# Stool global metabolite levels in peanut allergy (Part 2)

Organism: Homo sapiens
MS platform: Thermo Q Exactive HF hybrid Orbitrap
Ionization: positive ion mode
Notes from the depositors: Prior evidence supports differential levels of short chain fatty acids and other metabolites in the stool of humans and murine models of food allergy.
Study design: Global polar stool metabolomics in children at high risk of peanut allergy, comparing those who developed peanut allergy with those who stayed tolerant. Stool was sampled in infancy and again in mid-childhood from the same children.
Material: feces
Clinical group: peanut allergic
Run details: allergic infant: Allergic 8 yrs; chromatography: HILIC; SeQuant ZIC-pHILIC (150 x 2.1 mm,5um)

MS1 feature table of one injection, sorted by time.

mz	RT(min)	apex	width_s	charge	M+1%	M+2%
325.1755	3.59	5.9e5	10	1	25	-
218.1389	3.59	5.6e5	36	-	-	-
307.1648	3.59	5.5e5	10	-	-	-
361.1961	3.59	4.4e5	11	1	9	-
246.1698	3.59	3.2e5	18	-	-	-
295.1639	3.59	2.8e5	37	-	-	-
239.1020	3.59	2.2e5	11	-	-	-
328.2212	3.59	2.1e5	15	-	-	-
187.1443	3.59	2.1e5	22	-	-	-
356.2650	3.59	1.8e5	20	-	-	-
288.1925	3.59	1.7e5	11	-	-	-
185.1175	3.59	1.6e5	43	-	-	-
311.2230	3.59	1.6e5	10	-	-	-
638.4438	3.59	1.3e5	16	-	-	-
431.2776	3.59	1.3e5	13	-	-	-
325.2001	3.59	1.2e5	16	-	-	-
226.1076	3.62	4.0e5	26	-	-	-
325.1770	3.62	3.7e5	19	-	-	-
86.0970	3.62	3.1e5	18	-	-	-
191.1070	3.62	1.8e5	16	-	-	-
318.2009	3.62	1.2e5	25	-	-	-
158.1180	3.66	5.9e5	12	-	-	-
173.0747	3.66	4.9e5	12	-	-	-
196.0973	3.66	2.4e5	22	-	-	-
134.0638	3.66	2.1e5	13	-	-	-
256.1169	3.66	1.6e5	24	-	-	-
185.1287	3.68	5.2e5	16	-	-	-
135.1019	3.68	4.1e5	15	-	-	-
192.1598	3.68	4.1e5	18	-	-	-
258.1482	3.68	3.7e5	16	-	-	-
249.1271	3.68	3.0e5	20	-	-	-
295.1664	3.68	2.3e5	58	-	-	-
252.1226	3.68	2.0e5	13	-	-	-
227.1644	3.68	1.9e5	16	-	-	-
207.1019	3.68	1.6e5	23	-	-	-
131.0859	3.68	1.3e5	12	-	-	-
225.0867	3.68	1.1e5	24	-	-	-
136.0760	3.68	9.9e4	28	-	-	-
165.0485	3.71	2.1e5	12	-	-	-
152.0709	3.71	1.3e5	10	-	-	-
